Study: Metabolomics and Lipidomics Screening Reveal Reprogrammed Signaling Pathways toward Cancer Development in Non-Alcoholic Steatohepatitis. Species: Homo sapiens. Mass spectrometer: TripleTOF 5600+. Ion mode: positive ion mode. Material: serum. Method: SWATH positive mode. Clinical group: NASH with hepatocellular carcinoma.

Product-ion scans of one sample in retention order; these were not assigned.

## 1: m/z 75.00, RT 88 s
58.0653 248
59.0601 999
60.0635 157
61.0400 466
70.0651 41

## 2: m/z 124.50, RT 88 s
56.0500 106
58.0652 939
59.0723 638
60.0804 135
61.0400 65
70.0658 206
80.9481 140
83.0608 83
84.0450 216
96.0784 47
104.1076 210
118.0862 999
119.0904 212

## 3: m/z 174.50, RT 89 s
58.0655 95
59.0672 138
60.0812 122
70.0656 186
80.9480 172
82.9448 52
84.0809 172
85.0286 133
90.9763 42
102.0913 44
103.0394 143
110.0718 77
118.0863 999
119.0887 73
130.0881 120
143.1187 116
145.0505 49
162.1134 476
163.1163 69

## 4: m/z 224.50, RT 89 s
61.0389 48
80.9465 373
82.9432 157
90.9756 157
96.9203 52
104.9903 89
134.0195 40
158.9654 41
164.0298 40
191.0408 176
202.0681 45
203.0524 999
204.0573 487
205.0613 117
205.1598 87

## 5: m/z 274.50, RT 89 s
80.9469 822
82.9443 275
90.9764 117
96.9214 90
104.1064 54
104.9918 224
116.9924 54
135.0014 107
138.9043 57
140.9012 46
149.0229 178
160.0346 45
165.0126 142
191.0399 93
196.8646 47
203.0515 999
204.0556 231
205.0590 48
206.8932 58
216.9223 96
221.0195 84
225.0349 190

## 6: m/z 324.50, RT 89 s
80.9464 521
82.9440 173
90.9750 99
96.9206 75
134.0185 88
138.9058 131
140.9028 75
150.0126 62
158.9625 69
164.0289 91
172.9790 75
191.0415 288
196.8645 80
198.8622 71
203.0520 999
204.0565 180
206.8944 107
208.8921 90
216.9229 250
218.9202 81
280.0928 75
301.1417 66

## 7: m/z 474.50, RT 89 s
80.9473 535
82.9446 235
96.9212 173
164.0294 214
191.0408 839
196.8652 575
198.8614 567
203.0524 527
206.8932 338
208.8903 259
216.9231 999
218.9199 317
226.9519 277
232.8953 183
254.8241 454
256.8214 732
258.8191 332
280.0923 232
312.7838 270
314.7803 395
316.7774 299
467.0974 182

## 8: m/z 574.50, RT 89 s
80.9485 231
191.0417 736
196.8676 233
198.8638 464
206.8958 413
208.8927 264
216.9244 727
218.9225 250
226.9526 265
254.8264 490
256.8235 999
258.8197 579
264.8548 263
266.8512 219
280.0963 299
372.7416 351
374.7395 403
376.7344 215
382.7682 320
390.8023 216
392.7972 327
434.6949 221

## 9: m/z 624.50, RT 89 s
191.0415 666
196.8660 370
198.8623 430
203.0538 540
206.8952 309
216.9238 581
226.9532 229
254.8247 792
256.8226 999
258.8195 479
264.8541 230
266.8514 240
280.0943 284
314.7812 303
372.7398 255
374.7374 268
428.7016 239
430.6994 534
432.6976 489
434.6910 259
440.7271 232
488.6510 230

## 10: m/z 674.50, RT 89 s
191.0421 896
196.8656 256
198.8626 284
203.0538 999
206.8945 232
216.9234 777
226.9527 310
254.8265 730
256.8232 959
258.8191 448
264.8559 236
280.0929 330
314.7838 279
370.7419 278
372.7401 476
374.7367 446
430.6988 299
432.6939 409
488.6570 597
490.6528 768
546.6175 253
548.6108 248

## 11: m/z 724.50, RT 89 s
191.0395 271
203.0531 999
216.9231 261
219.0282 182
226.9516 131
256.8202 226
258.8173 116
280.0911 175
372.7386 142
374.7349 117
383.1169 337
392.7924 105
400.8265 103
430.6995 159
432.6943 161
440.7216 103
490.6544 101
546.6165 160
548.6129 190
550.6042 159
556.6411 105
558.6385 114

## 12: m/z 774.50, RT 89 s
191.0421 218
203.0536 999
256.8227 211
383.1177 359
430.6996 270
432.6987 281
488.6594 286
490.6536 301
492.6541 213
546.6171 241
548.6161 329
550.6105 207
604.5746 254
606.5724 422
608.5714 314
610.5662 216
662.5355 235
664.5300 314
666.5280 334
722.4907 245
724.4814 217
726.4797 204

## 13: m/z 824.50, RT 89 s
191.0419 271
203.0540 999
216.9229 206
383.1191 364
432.6949 183
488.6582 199
490.6515 209
546.6116 192
548.6125 248
550.6098 213
662.5370 221
664.5325 399
666.5268 338
668.5245 232
778.4512 225
780.4533 405
782.4503 435
784.4484 332
786.4439 192
802.4245 223
804.4709 263
810.5266 184

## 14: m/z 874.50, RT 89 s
191.0416 271
203.0535 999
219.0285 237
383.1180 483
664.5320 203
676.5519 199
678.5300 188
680.5070 266
682.4984 226
716.6672 212
778.4525 271
780.4479 531
782.4471 652
784.4374 439
792.4724 193
794.4490 268
796.4260 310
798.4233 291
800.4226 272
806.4772 193
834.5845 212
871.5811 205

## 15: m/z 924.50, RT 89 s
191.0393 172
203.0524 999
219.0250 200
383.1167 529
548.6113 184
722.4888 171
778.4578 181
780.4403 314
782.4424 363
784.4406 319
786.4343 264
788.4475 203
790.4653 163
792.4708 219
794.4373 241
796.4216 275
798.4131 280
800.4102 268
802.4258 162
804.4677 161
906.5585 172
910.5562 163

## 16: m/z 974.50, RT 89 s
191.0403 247
203.0525 999
219.0268 292
383.1166 673
664.5333 227
778.4504 376
780.4452 765
782.4471 856
784.4402 750
786.4388 410
788.4504 331
790.4615 297
792.4605 306
794.4551 248
796.4243 417
798.4240 403
800.4110 341
802.4213 386
954.3168 236
956.3084 364
958.3136 316
960.3102 270

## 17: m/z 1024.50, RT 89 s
191.0402 191
203.0540 709
219.0280 222
383.1175 559
664.5250 189
778.4473 391
780.4484 551
782.4479 999
784.4422 762
786.4390 416
788.4464 343
792.4681 235
794.4283 333
796.4257 365
798.4194 497
800.4214 301
892.5491 233
1008.4534 223
1010.4354 248
1014.2788 206
1016.2783 237
1018.2715 270

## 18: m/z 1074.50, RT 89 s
203.0536 999
219.0276 400
383.1185 674
778.4421 441
780.4429 726
782.4427 767
784.4337 696
786.4361 546
788.4397 297
790.4780 298
796.4179 390
798.4221 469
802.4205 288
892.5573 323
1052.3971 397
1054.3790 384
1060.4132 320
1062.4236 379
1064.4025 604
1066.4124 569
1068.4025 685
1072.4362 370

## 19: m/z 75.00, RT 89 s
58.0657 314
58.8799 61
59.0604 999
60.0467 70
60.0617 109
61.0400 424
70.0655 107

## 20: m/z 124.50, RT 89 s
56.0501 101
58.0653 999
59.0723 564
60.0804 130
61.0399 78
70.0658 417
80.9488 114
83.0612 112
84.0450 210
84.0813 46
104.1075 181
114.0667 123
116.0711 91
118.0863 836
119.0892 178

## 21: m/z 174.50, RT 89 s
58.0649 91
59.0637 155
60.0796 115
70.0645 202
80.9470 148
82.9445 49
84.0798 181
85.0275 151
90.9752 49
102.0905 44
103.0376 187
110.0707 86
116.0696 49
118.0857 999
119.0889 68
130.0876 128
143.1175 131
145.0489 58
162.1120 475
163.1159 74

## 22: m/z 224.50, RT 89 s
61.0385 64
80.9468 341
82.9440 140
90.9762 183
96.9197 53
104.9915 99
144.1008 214
158.9621 56
191.0410 136
203.0513 999
204.0564 331
205.0591 97
205.1587 57
210.1204 40

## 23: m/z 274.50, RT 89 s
80.9473 958
82.9444 239
90.9765 111
96.9216 78
104.1061 52
104.9924 219
135.0024 119
138.9060 57
149.0235 200
160.0349 111
165.0139 190
191.0418 96
203.0528 999
204.0577 187
205.0581 58
206.8944 52
214.0098 73
216.9239 98
221.0199 112
225.0354 221
232.1013 58
258.1121 54

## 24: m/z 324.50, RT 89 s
80.9481 390
82.9453 155
90.9768 82
96.9226 66
134.0198 86
136.0477 70
138.9072 119
140.9046 85
158.9653 69
160.0352 108
164.0304 83
172.9808 63
191.0422 290
196.8668 57
198.8617 62
203.0535 999
204.0575 144
206.8959 76
216.9242 171
218.9208 77
280.0945 69
301.1422 78

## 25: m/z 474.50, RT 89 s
80.9479 544
82.9454 212
138.9072 196
160.0354 223
191.0423 737
196.8663 625
198.8632 595
203.0537 559
206.8952 352
208.8910 217
216.9243 999
218.9203 397
220.0678 186
226.9527 382
254.8260 569
256.8231 777
258.8188 388
280.0938 237
312.7855 318
314.7824 515
316.7779 406
372.7418 186

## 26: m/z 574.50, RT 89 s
80.9481 221
164.0281 174
191.0409 663
196.8655 458
198.8618 470
203.0540 367
206.8945 405
208.8892 210
216.9229 556
218.9200 183
226.9525 211
254.8247 622
256.8218 999
258.8191 482
264.8529 240
266.8511 229
280.0933 279
370.7428 223
372.7380 476
374.7355 330
382.7651 240
392.7939 265

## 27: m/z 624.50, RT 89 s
191.0404 644
196.8645 308
198.8629 301
203.0533 664
206.8947 276
216.9232 470
218.9215 188
226.9517 182
254.8243 579
256.8217 999
258.8181 407
272.7936 178
280.0923 250
314.7804 226
370.7376 188
372.7395 302
374.7359 245
428.7003 206
430.6981 463
432.6951 439
434.6902 243
490.6504 170

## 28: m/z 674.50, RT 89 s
191.0397 786
196.8652 234
203.0529 999
216.9223 550
226.9502 234
254.8242 254
256.8206 959
258.8183 462
280.0941 311
306.9541 291
314.7796 251
370.7404 263
372.7387 269
374.7347 350
392.7926 235
430.6953 277
432.6920 310
486.6537 247
488.6550 578
490.6519 695
498.6807 239
502.6657 248

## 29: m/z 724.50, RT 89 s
191.0418 290
203.0532 999
216.9241 257
219.0259 192
226.9515 110
254.8250 100
256.8224 194
258.8191 111
280.0929 176
370.7413 97
372.7388 165
374.7359 132
382.7656 99
383.1174 309
430.6971 190
432.6954 140
434.6900 107
488.6526 109
546.6173 194
548.6095 252
550.6092 177
712.6856 125

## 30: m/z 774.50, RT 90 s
191.0412 210
203.0537 999
256.8218 205
383.1177 324
430.6966 365
432.6940 323
488.6548 287
490.6529 395
546.6151 307
548.6125 371
550.6111 305
604.5730 330
606.5744 480
608.5667 435
610.5663 247
662.5353 292
664.5354 430
666.5281 385
668.5272 237
682.5004 207
722.4957 260
724.4844 305
